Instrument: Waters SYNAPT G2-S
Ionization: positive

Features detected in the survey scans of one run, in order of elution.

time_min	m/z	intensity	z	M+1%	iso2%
3.09	144.081	9.0e2	-	-	-
3.09	246.044	8.3e2	-	-	-
3.09	163.112	7.0e2	-	-	-
3.09	420.076	6.6e2	-	-	-
3.09	245.155	6.4e2	-	-	-
3.09	193.160	5.6e2	-	-	-
3.11	232.055	3.1e3	1	11	-
3.11	290.072	3.0e3	-	-	-
3.11	204.060	2.6e3	-	-	-
3.11	244.029	2.2e3	-	-	-
3.11	276.045	1.8e3	-	-	-
3.11	319.061	1.7e3	-	-	-
3.11	289.077	1.5e3	-	-	-
3.11	250.045	1.3e3	-	-	-
3.11	246.082	1.0e3	-	-	-
3.11	346.169	8.8e2	-	-	-
3.11	304.061	8.2e2	-	-	-
3.11	215.003	7.8e2	-	-	-
3.11	113.987	6.3e2	-	-	-
3.11	187.008	6.2e2	-	-	-
3.11	222.071	5.2e2	-	-	-
3.11	245.088	3.9e2	-	-	-
3.13	313.162	4.2e3	-	-	-
3.13	379.099	3.3e3	-	-	-
3.13	181.086	3.1e3	-	-	-
3.13	248.050	1.9e3	-	-	-
3.13	413.214	1.6e3	-	-	-
3.13	308.082	1.0e3	-	-	-
3.13	121.065	8.7e2	-	-	-
3.13	221.153	5.4e2	-	-	-
3.13	429.185	4.7e2	-	-	-
3.13	179.070	3.6e2	-	-	-
3.15	273.076	6.3e3	-	-	-
3.15	150.092	1.3e3	-	-	-
3.15	225.149	5.8e2	-	-	-
3.16	237.123	5.5e3	-	-	-
3.16	279.134	3.0e3	-	-	-
3.16	276.126	8.2e2	-	-	-
3.16	311.145	6.6e2	-	-	-
3.16	302.196	4.6e2	-	-	-
3.18	226.144	6.0e3	-	-	-
3.18	425.142	2.0e3	-	-	-
3.18	503.085	1.6e3	-	-	-
3.18	471.085	1.3e3	-	-	-
3.18	193.123	1.1e3	-	-	-
3.18	105.070	1.1e3	-	-	-
3.18	173.060	9.3e2	-	-	-
3.18	253.142	7.9e2	-	-	-
3.18	489.098	6.4e2	-	-	-
3.18	224.128	4.7e2	-	-	-
3.18	229.044	4.0e2	-	-	-
3.20	255.102	6.8e3	-	-	-
3.20	147.044	6.5e3	-	-	-
3.20	339.123	6.4e3	1	24	-
3.20	859.241	5.9e3	-	-	-
3.20	401.123	4.5e3	1	27	-
3.20	285.112	4.4e3	-	-	-
3.20	503.124	4.1e3	-	-	-
3.20	263.055	3.8e3	-	-	-
3.20	347.091	3.5e3	1	22	-
3.20	861.219	3.4e3	-	-	-
3.20	875.206	2.9e3	1	52	-
3.20	165.055	2.8e3	-	-	-
3.20	189.054	2.8e3	-	-	-
3.20	219.065	2.3e3	-	-	-
3.20	843.268	2.1e3	1	41	-
3.20	337.107	2.1e3	-	-	-
3.20	259.097	1.9e3	-	-	-
3.20	473.052	1.7e3	-	-	-
3.20	443.092	1.7e3	1	31	-
3.20	188.047	1.4e3	-	-	-
3.20	397.086	1.4e3	-	-	-
3.20	381.090	1.4e3	-	-	-
3.20	369.091	1.3e3	-	-	-
3.20	484.117	1.3e3	-	-	-
3.20	471.088	1.2e3	-	-	-
3.20	891.181	1.1e3	-	-	-
3.20	137.060	1.1e3	-	-	-
3.20	513.071	1.0e3	-	-	-
3.20	472.046	9.6e2	-	-	-
3.20	201.055	9.3e2	-	-	-
3.20	245.044	9.2e2	-	-	-
3.20	194.066	8.8e2	-	-	-
3.20	199.021	8.2e2	-	-	-
3.20	532.078	7.6e2	1	54	-
3.20	135.045	6.1e2	-	-	-
3.20	685.186	6.0e2	-	-	-
3.20	425.080	6.0e2	-	-	-
3.20	159.029	4.9e2	-	-	-
3.20	407.070	4.3e2	-	-	-
3.20	150.063	4.2e2	-	-	-
3.20	234.149	4.1e2	-	-	-
3.20	277.142	3.6e2	-	-	-
3.21	269.136	2.4e3	-	-	-
3.21	463.097	1.2e3	-	-	-
3.21	211.133	1.1e3	-	-	-
3.21	165.128	9.5e2	-	-	-
3.21	563.155	8.5e2	-	-	-
3.21	345.151	5.6e2	-	-	-
3.21	376.223	3.7e2	-	-	-
3.21	280.098	3.6e2	-	-	-
3.23	238.144	5.1e3	-	-	-
3.23	156.066	4.2e3	-	-	-
3.23	163.112	3.2e3	-	-	-
3.23	240.160	2.6e3	-	-	-
3.23	191.143	1.8e3	-	-	-
3.23	121.102	1.6e3	-	-	-
3.23	280.152	1.3e3	-	-	-
3.23	209.154	1.0e3	-	-	-
3.23	262.163	9.1e2	-	-	-
3.23	173.132	7.8e2	-	-	-
3.23	135.117	7.1e2	-	-	-
3.23	147.117	6.9e2	-	-	-
3.23	309.167	6.6e2	-	-	-
3.23	294.110	5.7e2	-	-	-
3.26	425.179	7.7e2	-	-	-
3.26	207.984	5.0e2	-	-	-
3.26	194.967	4.1e2	-	-	-
3.26	175.076	4.1e2	-	-	-
3.26	137.097	3.7e2	-	-	-
3.28	235.133	1.9e3	1	19	-
3.28	207.138	1.2e3	-	-	-
3.28	106.065	1.1e3	-	-	-
3.28	189.127	1.0e3	-	-	-
3.28	138.963	3.7e2	-	-	-
3.29	275.125	2.5e3	1	17	-
3.29	266.138	1.7e3	-	-	-
3.29	217.122	1.4e3	-	-	-
3.29	315.051	5.9e2	-	-	-
3.29	171.117	3.7e2	-	-	-
3.31	507.112	6.3e3	1	22	-
3.31	412.142	4.3e3	1	20	-
3.31	248.050	3.7e3	-	-	-
3.31	256.155	3.1e3	-	-	-
3.31	207.024	2.3e3	-	-	-
3.31	331.081	1.5e3	-	-	-
3.31	325.085	1.5e3	-	-	-
3.31	267.055	1.3e3	-	-	-
3.31	181.122	1.2e3	-	-	-
3.31	477.101	1.2e3	-	-	-
3.31	149.096	9.6e2	-	-	-
3.31	1133.108	7.5e2	-	-	-
3.31	160.964	4.9e2	-	-	-
3.31	239.088	4.6e2	-	-	-
3.31	260.091	4.3e2	-	-	-
3.31	263.127	4.1e2	-	-	-
3.33	459.128	5.1e3	1	33	-
3.33	255.065	4.7e3	1	15	-
3.33	254.097	2.8e3	-	-	-
3.33	349.123	2.0e3	-	-	-
3.33	235.094	1.2e3	-	-	-
3.33	610.213	1.2e3	-	-	-
3.33	243.031	1.0e3	-	-	-
3.33	239.125	9.6e2	-	-	-
3.33	1132.115	9.3e2	3	125	-
3.33	301.073	6.0e2	-	-	-
3.33	302.056	5.8e2	-	-	-
3.33	301.121	4.6e2	-	-	-
3.33	1133.440	3.8e2	-	-	-
3.35	401.175	8.2e3	1	22	-
3.35	415.164	5.4e3	1	19	-
3.35	273.102	4.2e3	1	13	-
3.35	227.059	4.0e3	1	12	-
3.35	383.164	2.3e3	-	-	-
3.35	211.094	2.2e3	-	-	-
3.35	259.076	2.1e3	-	-	-
3.35	430.128	2.0e3	-	-	-
3.35	242.082	1.7e3	-	-	-
3.35	233.076	1.7e3	-	-	-
3.35	287.091	1.6e3	-	-	-
3.35	231.081	1.5e3	-	-	-
3.35	431.135	1.3e3	-	-	-
3.35	209.049	1.2e3	-	-	-
3.35	195.120	1.1e3	-	-	-
3.35	213.071	1.0e3	-	-	-
3.35	319.152	5.7e2	-	-	-
3.35	220.099	5.6e2	-	-	-
3.35	198.034	5.3e2	-	-	-
3.35	321.167	4.3e2	-	-	-
3.35	859.195	4.2e2	-	-	-
3.35	339.177	4.2e2	-	-	-
3.35	257.137	4.1e2	-	-	-
3.35	185.075	3.8e2	-	-	-
3.35	284.057	3.8e2	-	-	-
3.35	333.134	3.7e2	-	-	-
3.36	283.102	1.8e3	-	-	-
3.36	451.201	1.7e3	-	-	-
3.36	245.148	1.6e3	-	-	-
3.36	251.126	1.3e3	-	-	-
3.36	399.190	1.1e3	-	-	-
3.36	161.060	9.3e2	-	-	-
3.36	238.108	8.0e2	-	-	-
3.36	379.169	5.2e2	-	-	-
3.36	279.157	4.7e2	-	-	-
3.36	328.212	4.6e2	-	-	-
3.36	176.108	4.1e2	-	-	-
3.36	612.229	3.7e2	-	-	-
3.36	237.110	3.6e2	-	-	-
3.38	295.152	1.7e3	-	-	-
3.38	265.141	1.4e3	-	-	-
